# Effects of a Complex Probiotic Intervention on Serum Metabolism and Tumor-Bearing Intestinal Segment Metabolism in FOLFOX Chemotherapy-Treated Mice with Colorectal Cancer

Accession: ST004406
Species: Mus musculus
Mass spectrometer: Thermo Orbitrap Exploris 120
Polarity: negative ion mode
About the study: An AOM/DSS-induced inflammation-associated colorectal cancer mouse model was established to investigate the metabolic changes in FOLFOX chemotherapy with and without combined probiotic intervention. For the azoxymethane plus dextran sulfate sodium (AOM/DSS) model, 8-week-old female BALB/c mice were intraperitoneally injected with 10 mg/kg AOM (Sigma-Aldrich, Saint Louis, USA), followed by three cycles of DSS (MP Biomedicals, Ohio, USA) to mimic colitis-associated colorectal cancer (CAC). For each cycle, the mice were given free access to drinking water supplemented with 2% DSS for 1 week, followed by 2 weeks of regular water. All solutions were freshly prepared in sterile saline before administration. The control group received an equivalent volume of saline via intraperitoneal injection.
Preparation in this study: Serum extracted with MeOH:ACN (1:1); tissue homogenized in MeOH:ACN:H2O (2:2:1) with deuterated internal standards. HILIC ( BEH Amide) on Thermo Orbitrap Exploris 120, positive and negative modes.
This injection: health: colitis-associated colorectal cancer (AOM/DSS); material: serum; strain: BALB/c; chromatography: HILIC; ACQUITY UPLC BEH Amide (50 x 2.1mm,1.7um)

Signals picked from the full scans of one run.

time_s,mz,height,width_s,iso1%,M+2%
103,226.056,3.8e5,3,-,-
103,197.031,3.8e5,5,-,-
103,283.985,2.9e5,3,-,-
103,87.045,2.7e5,12,-,-
103,488.089,2.6e5,11,-,-
103,135.894,2.6e5,12,-,-
103,857.672,2.1e5,6,-,-
103,325.183,2.1e5,13,-,-
103,785.577,1.8e5,3,-,-
104,762.539,1.8e6,8,-,-
104,84.950,5.9e5,6,-,-
104,861.546,5.6e5,6,33,-
104,81.724,5.6e5,6,-,-
104,838.481,5.3e5,7,-,-
104,778.569,5.2e5,5,-,-
104,275.102,3.9e5,3,-,-
104,116.972,3.6e5,11,-,-
104,192.957,3.3e5,11,-,-
104,819.491,2.7e5,4,-,-
104,329.151,2.4e5,7,-,-
104,81.836,2.3e5,6,-,-
104,87.735,2.2e5,3,-,-
104,294.178,2.2e5,15,-,-
104,542.336,2.0e5,3,-,-
104,485.090,1.8e5,9,-,-
104,82.393,1.6e5,4,-,-
104,138.019,1.5e5,11,-,-
105,871.686,1.7e6,9,58,18
105,775.593,1.3e6,5,46,-
105,415.159,6.8e5,3,-,-
105,685.525,6.0e5,4,33,-
105,129.055,5.3e5,18,-,-
105,75.008,5.1e5,14,-,-
105,805.602,4.8e5,8,-,-
105,820.541,4.8e5,4,72,-
105,835.510,4.5e5,6,64,-
105,594.377,4.1e5,5,76,-
105,84.842,3.7e5,5,-,-
105,630.321,3.5e5,5,-,-
105,227.200,3.5e5,24,-,-
105,80.391,3.1e5,7,-,-
105,660.257,3.0e5,5,-,-
105,237.060,2.6e5,11,-,-
105,781.477,2.4e5,6,-,-
105,676.233,1.6e5,5,-,-
105,799.446,1.4e5,4,-,-
105,182.075,1.6e6,3,-,-
105,214.026,1.6e6,3,-,-
105,134.060,1.2e6,3,-,-
105,219.058,9.7e5,3,-,-
105,878.599,7.2e5,3,60,-
105,236.008,5.8e5,3,-,-
105,139.092,5.6e5,3,-,-
105,216.024,5.5e5,3,-,-
105,113.024,5.3e5,15,-,-
105,859.557,4.5e5,4,54,-
105,303.143,3.5e5,3,-,-
105,241.040,3.3e5,3,-,-
105,335.100,2.4e5,5,-,-
105,870.549,2.1e5,6,-,-
105,923.589,2.0e5,5,-,-
105,662.254,1.9e5,3,-,-
105,133.050,1.9e5,4,-,-
105,205.159,1.8e5,12,-,-
105,311.167,1.7e5,11,-,-
105,283.253,1.6e5,5,-,-
105,323.221,1.6e5,8,-,-
106,176.038,1.7e6,3,-,-
106,84.731,1.6e6,5,-,-
106,843.579,1.2e6,5,51,-
106,181.086,1.2e6,3,-,-
106,189.058,1.0e6,3,-,-
106,184.097,8.5e5,3,-,-
106,963.606,7.3e5,3,-,-
106,188.092,7.0e5,3,-,-
106,721.380,5.8e5,3,-,-
106,701.410,5.7e5,3,39,-
106,84.396,3.8e5,5,-,-
106,744.561,2.8e5,6,-,-
106,149.045,2.4e5,14,-,-
106,520.374,2.4e5,6,-,-
106,241.216,1.8e5,12,-,-
106,833.514,1.6e5,3,-,-
106,776.555,1.4e5,5,-,-
106,233.153,1.3e5,10,-,-
107,819.537,8.9e5,6,-,-
107,706.443,4.8e5,3,-,-
107,327.231,3.9e5,38,-,-
107,936.594,3.7e5,7,-,-
107,673.525,3.5e5,5,-,-
107,552.307,3.4e5,4,-,-
107,224.001,2.8e5,3,-,-
107,595.383,2.4e5,8,52,-
107,130.087,2.3e5,10,-,-
107,143.034,2.3e5,3,-,-
107,837.510,1.9e5,4,-,-
107,125.899,1.9e5,12,-,-
107,295.226,1.8e5,11,-,-
107,566.380,1.7e5,4,-,-
107,80.503,1.2e5,4,-,-
107,750.537,1.3e6,7,-,-
107,265.118,1.2e6,3,-,-
107,629.319,1.2e6,6,-,-
107,596.390,1.1e6,6,-,-
107,572.347,7.5e5,7,32,-
107,177.040,6.2e5,13,-,-
107,816.573,4.4e5,14,37,-
107,912.594,4.3e5,3,-,-
107,83.063,3.2e5,5,-,-
107,640.410,3.1e5,5,-,-
107,652.232,2.7e5,5,-,-
107,473.143,2.7e5,3,-,-
107,638.254,2.5e5,5,-,-
107,518.359,2.3e5,5,-,-
107,154.036,2.1e5,11,-,-
107,708.345,1.6e5,3,-,-
108,1101.656,1.0e6,3,-,-
108,528.307,6.9e5,5,-,-
108,636.258,5.4e5,6,-,-
108,356.097,3.2e5,5,-,-
108,908.562,3.0e5,3,-,-
108,393.262,2.9e5,4,-,-
108,701.557,2.4e5,5,-,-
108,520.245,2.3e5,12,-,-
108,654.227,2.3e5,4,-,-
108,137.024,1.4e5,11,-,-
109,94.980,1.7e6,7,-,-
109,365.231,1.7e6,3,22,-
109,666.468,1.6e6,5,36,-
109,492.344,1.5e6,5,29,-
109,115.039,1.3e6,11,-,-
109,616.290,1.2e6,5,23,76
109,642.425,1.1e6,6,38,34
109,146.965,1.1e6,7,-,-
109,435.250,8.2e5,3,31,-
109,193.049,7.2e5,4,-,-
109,632.263,6.1e5,5,39,107
109,457.234,5.9e5,3,-,-
109,606.373,5.3e5,5,-,-
109,1103.657,5.1e5,3,-,-
109,614.274,4.0e5,3,-,-
109,187.097,3.1e5,4,-,-
109,796.367,3.1e5,3,-,-
109,119.016,3.1e5,10,-,-
109,97.040,3.0e5,9,-,-
109,1128.674,2.9e5,3,-,-
109,76.970,2.9e5,3,-,-
109,325.088,2.8e5,12,-,-
109,565.361,2.8e5,3,-,-
109,463.281,2.6e5,3,-,-
109,641.413,2.4e5,3,-,-
109,517.254,2.3e5,7,-,-
109,1121.626,2.3e5,3,-,-
109,669.444,2.1e5,5,-,-
109,139.037,2.1e5,3,-,-
109,865.647,1.9e5,8,-,-
109,519.268,1.8e5,3,-,-
109,147.029,1.7e5,6,-,-
109,523.244,1.5e5,8,-,-
109,664.378,1.2e6,4,31,-
109,1105.740,9.6e5,3,44,-
109,506.323,8.1e5,5,33,-
109,640.334,7.5e5,5,31,30
109,680.351,5.1e5,5,34,-
109,587.355,4.9e5,4,-,-
109,643.308,4.4e5,4,-,-
109,664.451,4.3e5,5,-,-
109,182.081,3.7e5,3,-,-
109,656.308,3.6e5,3,-,-
109,1125.713,3.5e5,3,-,-
109,659.281,3.2e5,3,-,-
109,889.697,2.6e5,5,-,-
109,987.673,2.6e5,3,-,-
109,628.408,2.5e5,3,-,-
109,626.399,2.2e5,4,-,-
109,638.401,2.1e5,3,-,-
109,459.250,2.1e5,3,-,-
109,658.305,2.1e5,3,-,-
109,218.005,2.1e5,10,-,-
109,162.939,1.4e5,5,-,-
110,1079.666,1.7e6,4,62,-
110,256.235,1.7e6,85,-,-
110,544.315,1.4e6,5,26,37
110,538.350,1.3e6,5,34,-
110,433.234,9.8e5,5,20,-
110,514.305,6.6e5,5,27,42
110,201.025,6.4e5,13,-,-
110,614.394,6.1e5,5,35,37
110,662.360,5.0e5,5,37,-
110,652.453,3.4e5,5,-,-
110,600.328,3.4e5,5,-,-
110,182.012,3.4e5,3,-,-
110,655.250,2.7e5,3,-,-
110,740.362,2.5e5,3,-,-
110,142.050,2.3e5,17,-,-
110,678.333,2.3e5,4,-,-
110,114.055,1.9e5,7,-,-
110,269.211,1.4e5,6,-,-
111,1101.711,1.3e6,3,58,-
111,1075.632,1.3e6,5,-,-
